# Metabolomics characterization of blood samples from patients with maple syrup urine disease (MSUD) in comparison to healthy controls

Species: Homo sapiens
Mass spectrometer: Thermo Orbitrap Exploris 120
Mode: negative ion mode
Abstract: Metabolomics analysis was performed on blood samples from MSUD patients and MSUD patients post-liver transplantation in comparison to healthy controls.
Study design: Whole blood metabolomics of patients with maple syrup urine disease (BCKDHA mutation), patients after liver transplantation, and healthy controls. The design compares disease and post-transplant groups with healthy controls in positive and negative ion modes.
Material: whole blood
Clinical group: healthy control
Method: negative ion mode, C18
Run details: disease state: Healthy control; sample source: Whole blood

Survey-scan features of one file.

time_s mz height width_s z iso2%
183 856.6066 1.2e5 8 - -
183 478.3621 7.8e4 18 - -
183 312.1721 5.5e5 14 - -
183 877.6002 4.4e5 9 - -
183 503.3549 3.5e5 4 1 -
183 506.3290 2.4e5 3 1 -
183 745.5591 1.8e5 15 - -
183 822.6141 9.9e4 9 1 -
183 479.3203 9.1e4 3 - -
183 849.5126 8.4e4 6 - -
183 901.5443 8.1e4 6 1 -
183 549.3401 7.6e4 4 - -
183 848.5083 7.6e4 5 - -
183 531.4422 7.2e4 9 - -
183 543.2594 6.5e4 3 - -
183 123.0187 5.7e4 6 - -
183 499.2523 1.6e5 3 - -
183 926.4698 1.2e5 7 - -
183 850.5231 1.2e5 5 - -
183 489.3393 1.0e5 4 - -
183 849.4881 8.9e4 7 - -
183 928.4682 8.7e4 7 1 -
183 555.4630 7.3e4 2 - -
183 479.3104 5.5e4 2 - -
184 101.9337 6.4e5 13 - -
184 397.3324 3.6e5 4 1 -
184 477.3587 2.5e5 11 - -
184 265.1480 1.8e5 13 - -
184 502.3588 9.3e4 4 - -
184 299.1491 7.1e4 10 - -
184 776.5417 2.6e5 6 - -
184 870.5506 2.6e5 10 1 -
184 133.9918 2.5e5 18 - -
184 815.6282 1.7e5 8 - -
184 854.5552 8.0e4 5 - -
184 555.4421 6.0e4 3 - -
184 353.2157 5.5e4 10 - -
184 791.5638 7.2e5 8 - -
184 862.5812 1.9e5 8 - -
184 853.5794 7.8e4 8 - -
184 756.5191 3.9e5 9 - -
184 856.5711 1.7e5 12 - -
184 396.3484 1.1e5 4 - -
184 683.5104 7.7e4 9 - -
184 465.3247 6.2e4 3 - -
184 877.5453 6.1e4 3 - -
184 255.2422 5.5e4 2 - -
184 226.1278 5.4e4 10 - -
185 731.5064 2.1e5 6 - -
185 80.9168 7.9e5 5 - -
185 313.1646 1.5e5 11 - -
185 156.9447 7.3e4 11 - -
185 87.8405 6.0e4 6 - -
185 874.5811 2.7e5 8 - -
185 425.3638 1.2e5 5 - -
185 833.6112 6.1e4 5 - -
185 764.5448 4.9e5 7 1 -
185 90.7312 4.5e5 2 - -
185 730.5035 4.5e5 7 - -
185 777.5455 1.1e5 5 - -
185 753.4910 8.5e4 7 - -
185 850.5597 8.0e4 8 - -
185 415.3218 6.5e4 5 - -
185 83.5057 5.7e4 12 - -
185 173.1183 5.7e4 38 - -
186 757.5220 1.9e5 9 - -
186 171.0297 5.9e4 3 - -
186 80.9168 7.7e5 1 - -
186 869.6753 4.6e5 20 - -
186 337.3114 4.1e5 6 1 -
186 752.4877 1.5e5 6 - -
187 678.5394 1.0e5 2 - -
187 816.5456 9.2e4 1 - -
187 521.3849 6.2e4 5 - -
187 68.0016 6.1e4 14 - -
187 699.5202 6.0e4 13 - -
187 752.5503 4.1e5 12 - -
187 802.5236 2.6e5 5 - -
187 901.6650 2.0e5 6 1 -
187 875.5851 1.4e5 9 - -
187 762.5074 8.6e4 4 - -
187 813.5120 6.3e4 5 - -
187 795.5350 5.8e4 6 - -
187 826.5235 6.1e5 5 1 17
187 463.3282 5.8e5 73 - -
187 90.8427 5.3e5 2 - -
187 363.3269 1.5e5 4 1 -
187 129.0557 6.1e4 15 - -
188 774.5272 3.7e5 9 - -
188 891.6789 1.5e5 44 - -
188 855.6593 1.1e5 10 - -
188 152.9863 8.6e4 12 - -
188 675.1867 5.8e4 1 - -
188 461.3336 5.7e4 5 - -
188 127.0013 5.9e5 5 - -
188 816.5356 3.6e5 2 - -
188 780.5187 3.6e5 13 - -
188 824.5082 4.6e5 4 1 -
188 755.5064 3.4e5 12 - -
188 489.3755 2.4e5 10 - -
188 803.5272 1.2e5 5 - -
188 536.3570 1.0e5 8 - -
188 852.5391 1.0e5 8 1 -
188 571.3794 7.3e4 8 - -
188 844.5700 6.5e4 2 - -
188 870.6784 2.6e5 22 - -
188 775.5302 1.7e5 4 - -
188 816.6156 1.5e5 2 1 -
188 778.5036 1.3e5 9 1 -
188 689.4763 1.1e5 6 1 -
188 619.4614 9.7e4 6 - -
188 507.3714 9.2e4 11 - -
188 753.5537 8.5e4 11 - -
188 860.5656 7.3e4 8 - -
188 116.9209 5.8e4 2 - -
189 90.8427 7.0e5 7 - -
189 816.6271 2.2e5 9 1 -
189 89.1739 2.2e5 8 - -
189 461.3638 1.8e5 6 1 -
189 861.5495 6.3e5 8 1 -
189 830.4989 2.0e5 4 1 -
189 801.5481 1.5e5 11 - -
189 187.0976 1.1e5 6 - -
189 794.5330 1.0e5 11 - -
189 89.2854 8.7e4 9 - -
189 163.0374 5.9e4 5 - -
189 789.6129 4.3e5 15 - -
189 490.3791 7.7e4 10 - -
189 924.5952 6.5e4 4 - -
189 856.6626 5.7e4 16 - -
189 804.5666 6.7e5 9 - -
189 120.0316 4.4e5 59 - -
189 810.5677 9.0e4 6 - -
189 846.5858 5.3e4 8 - -
190 677.5364 1.8e5 11 - -
190 820.5528 3.2e5 10 - -
190 792.5313 1.9e5 9 1 -
190 820.5881 1.5e5 7 - -
190 775.5964 9.0e4 13 - -
190 821.6421 7.9e4 41 - -
190 790.6152 2.2e5 16 1 -
190 562.3879 1.6e5 4 1 -
190 90.9541 1.3e5 8 - -
190 772.5119 1.3e5 4 1 -
190 888.5068 8.2e4 8 - -
190 236.9770 6.4e4 11 - -
191 830.5555 7.3e5 6 1 -
191 754.5029 7.1e5 11 - -
191 158.9391 6.3e5 1 - -
191 688.4924 4.0e5 9 1 -
191 768.5191 1.1e5 9 - -
191 687.4610 9.6e4 11 - -
191 204.1459 9.3e4 8 - -
191 901.5992 7.4e4 7 - -
191 199.1704 6.5e4 37 - -
191 728.4873 4.1e5 10 - -
191 899.5826 2.5e5 11 - -
191 781.5225 1.8e5 12 - -
191 679.5524 1.8e5 11 - -
191 863.5558 1.3e5 5 - -
191 411.3481 1.3e5 8 1 -
191 651.5209 1.2e5 10 - -
191 821.5552 1.1e5 6 - -
191 914.5525 9.8e4 8 - -
191 560.4767 9.5e4 9 - -
191 743.5066 8.8e4 6 - -
191 623.5733 8.4e4 16 - -
191 850.5970 7.8e4 11 - -
191 299.1491 6.4e4 5 - -
191 900.5376 5.3e4 3 - -
191 806.5341 1.1e5 10 1 -
191 673.5607 8.6e4 9 - -
191 171.0297 7.8e4 3 - -
191 726.5076 6.4e4 4 - -
191 143.0212 5.4e4 27 - -
191 743.5414 1.7e5 5 - -
191 204.9424 7.6e4 3 - -
191 196.0252 6.5e4 31 - -
191 482.2547 5.8e4 3 - -
192 819.5505 5.2e5 12 - -
192 742.5031 1.9e5 8 - -
192 899.6488 8.5e4 4 1 -
192 889.5097 5.4e4 9 - -
192 898.5792 4.6e5 11 - -
192 819.6384 3.2e5 44 - -
192 824.5808 2.6e5 8 1 -
192 884.5636 1.7e5 11 - -
192 736.4924 1.6e5 3 - -
192 577.4147 7.6e4 9 - -
193 729.4905 2.1e5 5 - -
193 171.1391 5.5e4 4 - -
193 439.3793 1.5e5 5 - -
193 760.5130 5.2e5 8 - -
193 82.2808 2.2e5 9 - -
193 239.0597 2.1e5 9 - -
193 464.3312 1.7e5 46 - -
193 844.6623 1.4e5 14 - -
193 383.3531 9.5e4 5 - -
193 82.3923 8.0e4 9 - -
193 769.5579 7.1e4 16 - -
193 277.1809 5.9e4 6 - -
194 820.6414 2.2e5 40 - -
194 672.5575 1.6e5 8 - -
194 582.5104 7.8e4 8 - -
194 737.4959 7.2e4 6 - -
194 329.2699 5.8e4 5 - -
194 351.3268 1.1e5 11 - -
194 777.5479 7.6e4 3 - -
194 829.6438 5.9e4 5 - -
194 843.6593 2.4e5 19 - -
194 892.6809 1.1e5 34 - -
194 762.5073 9.5e4 7 - -
194 784.4767 8.6e4 5 1 -
194 934.7279 8.0e4 31 - -
194 680.5553 8.0e4 15 - -
194 822.6136 6.0e4 6 - -
194 761.5165 2.2e5 9 - -
194 163.0373 6.4e4 7 - -
195 777.5033 7.4e4 8 - -
195 845.6702 7.2e4 6 - -
195 855.6311 1.0e5 12 - -
195 488.3795 5.7e4 11 - -
195 79.3902 2.7e5 8 - -
195 800.5098 1.9e5 11 - -
195 873.7043 5.4e4 2 - -
195 158.9391 7.1e5 1 - -
195 808.5504 2.1e5 13 - -
195 802.5960 1.9e5 12 1 -
195 79.5017 9.9e4 8 - -
195 474.3625 8.6e4 6 - -
195 780.5912 7.8e4 15 - -
195 713.4762 6.7e4 11 - -
196 854.6280 1.8e5 11 - -
196 844.5699 5.4e4 8 - -
196 801.5124 1.1e5 10 - -
196 283.2743 6.0e4 5 - -
196 854.5920 1.6e5 12 - -
196 806.4982 1.0e5 6 1 -
196 849.6314 8.3e4 38 - -
197 80.2796 4.2e5 2 - -
197 83.2818 1.8e5 9 - -
197 739.5848 1.8e5 7 - -
197 93.7334 8.7e4 8 - -
197 708.4821 6.0e4 4 - -
197 213.1496 5.7e4 6 - -
197 775.5482 5.8e5 12 - -
197 829.5799 5.0e5 9 - -
197 83.1703 4.4e5 10 - -
197 93.6219 2.0e5 8 - -
197 724.5000 1.7e5 6 - -
197 255.2242 7.6e4 11 - -
197 133.0314 7.2e4 4 - -
197 461.3335 6.9e4 22 - -
197 283.2539 6.8e4 7 - -
197 723.5972 5.5e4 5 - -
197 736.6101 4.6e5 7 1 -
197 887.5654 4.6e5 8 1 -
197 830.5318 1.6e5 8 - -
197 845.5672 1.5e5 10 - -
197 479.3743 1.1e5 4 1 -
197 805.5205 9.9e4 6 - -
198 740.5875 8.4e4 8 - -
198 743.5315 6.9e4 3 - -
198 80.9168 8.2e5 23 - -
198 147.0187 1.1e5 58 - -
198 235.9793 6.8e4 19 - -
198 78.9189 8.0e5 2 - -
198 156.9909 5.0e5 50 - -
198 80.2796 4.9e5 2 - -
198 771.5377 8.6e4 9 - -
198 157.1234 7.0e4 23 - -
198 738.6168 5.5e4 7 - -
198 723.4978 3.4e5 8 - -
198 80.3911 1.9e5 8 - -
198 854.5556 1.1e5 10 - -
198 87.3926 7.9e4 9 - -
199 924.5950 1.1e5 11 1 -
199 785.5088 9.0e4 11 - -
199 173.0819 7.8e4 36 - -
199 280.2364 6.3e4 28 - -
199 283.2746 5.5e4 3 - -
199 744.5189 6.7e4 9 - -
199 879.5949 6.1e4 8 - -
199 377.3425 6.0e4 5 - -
199 834.5871 5.6e5 7 1 18
199 770.5343 1.5e5 14 - -
199 134.0346 1.2e5 36 - -
199 831.5349 7.4e4 8 - -
199 171.1391 7.0e4 4 - -
199 185.1183 6.8e4 6 - -
199 804.5173 1.6e5 11 - -
199 773.5812 1.5e5 9 - -
199 90.0277 8.5e4 6 - -
199 808.5113 7.3e4 25 - -
199 597.4738 7.1e4 7 - -
199 857.5741 5.5e4 5 - -
200 773.5340 2.0e5 8 - -
200 852.5394 9.9e4 5 - -
200 846.5682 6.7e4 6 - -
200 787.5970 7.4e5 10 1 -
200 892.6074 6.2e5 8 1 22
200 84.6206 4.6e5 2 - -
200 521.3850 1.2e5 6 - -
200 187.1339 7.6e4 17 - -
200 227.0148 7.6e4 52 - -
200 82.0285 7.0e4 15 - -
200 896.6386 7.0e4 12 - -
200 820.5713 6.5e4 4 - -
200 701.5126 2.0e5 10 - -
200 255.2242 5.4e4 3 - -
201 325.3113 1.6e5 5 - -
201 283.2541 6.5e4 9 - -
201 168.0302 5.5e4 2 - -
201 832.5709 6.9e5 12 - -
201 80.2796 4.5e5 4 - -
201 725.5213 2.0e5 9 - -
201 760.5307 1.2e5 6 - -
201 461.3637 1.1e5 4 - -
201 796.5489 6.1e4 5 - -
201 531.4419 5.7e4 4 - -
201 756.5187 5.3e5 13 - -
201 818.5551 1.1e5 10 - -
201 688.5466 1.0e5 7 - -
201 822.4381 5.7e4 9 - -
201 156.9447 5.4e4 3 - -
201 734.5942 1.9e5 5 1 -
201 878.5916 1.2e5 6 - -
201 712.4922 7.5e4 10 - -
201 717.5178 7.2e4 4 - -
201 774.5834 6.0e4 10 - -
201 803.5253 5.7e4 2 - -
202 78.9189 8.2e5 21 - -
202 758.5346 5.1e5 12 1 -
202 833.5745 3.2e5 12 - -
202 832.6071 2.1e5 14 1 -
202 395.3895 1.1e5 15 - -
202 785.5535 8.9e4 12 - -
202 226.1279 5.9e4 2 - -
202 795.5370 5.7e4 9 - -
202 731.5345 2.6e5 5 1 -
202 809.5536 1.2e5 13 - -
202 737.5688 7.6e4 4 - -
202 855.5583 7.4e4 10 - -
202 765.5944 5.5e4 2 - -
202 127.0013 6.4e5 10 - -
202 853.6159 2.0e5 9 - -
202 83.0633 8.8e4 9 - -
202 705.5190 2.0e5 5 1 -
202 687.5425 1.9e5 8 - -
202 623.4892 1.3e5 10 - -
202 702.5158 1.1e5 10 - -
203 84.6206 7.1e5 8 - -
203 649.5050 1.8e5 9 1 -
203 577.4837 7.2e4 10 - -
203 852.6123 3.7e5 9 - -
203 559.4734 2.4e5 12 - -
203 752.5245 2.3e5 8 1 -
203 84.7321 2.8e5 9 - -
203 833.5138 1.3e5 14 - -
203 933.7254 1.1e5 28 - -
203 283.2738 6.0e4 2 - -
204 130.0873 6.2e4 16 - -
204 624.4927 5.8e4 6 - -
204 762.5088 5.7e4 4 - -
204 127.0013 7.4e5 3 - -
204 764.5562 5.1e5 13 1 14
204 757.5221 2.3e5 13 - -
204 838.5961 8.8e4 9 - -
204 743.5426 8.5e4 3 - -
204 859.5587 7.1e4 8 - -
204 738.5400 8.5e4 15 - -
204 85.0295 8.0e4 14 - -
204 831.5352 5.6e4 2 - -
205 817.6437 8.5e4 23 - -
205 703.6075 7.1e4 9 - -
205 283.2744 5.5e4 5 - -
205 699.4784 5.4e4 15 - -
205 752.5609 3.8e5 10 - -
205 810.5652 2.4e5 14 - -
205 752.4882 1.4e5 4 1 -
205 754.5666 5.6e4 10 - -
205 749.5711 2.4e5 8 1 -
205 726.5088 1.1e5 5 - -
205 722.5930 9.8e4 4 - -
205 777.5913 6.6e4 30 - -
205 881.5179 5.8e4 4 - -
205 826.5968 5.3e5 9 - -
205 860.6025 4.1e5 8 1 18
205 794.5701 2.7e5 12 1 -
205 812.5801 1.1e5 11 - -
205 846.5868 8.7e4 6 - -
205 778.5388 6.4e4 12 - -
205 884.6021 5.7e4 6 - -
206 791.5427 5.2e5 10 - -
206 777.5636 1.2e5 11 - -
206 804.5394 1.8e5 8 1 -
206 739.5348 6.4e4 7 - -
206 453.3950 6.1e4 9 - -
206 439.3794 5.5e4 8 - -
206 827.6003 3.0e5 8 1 -
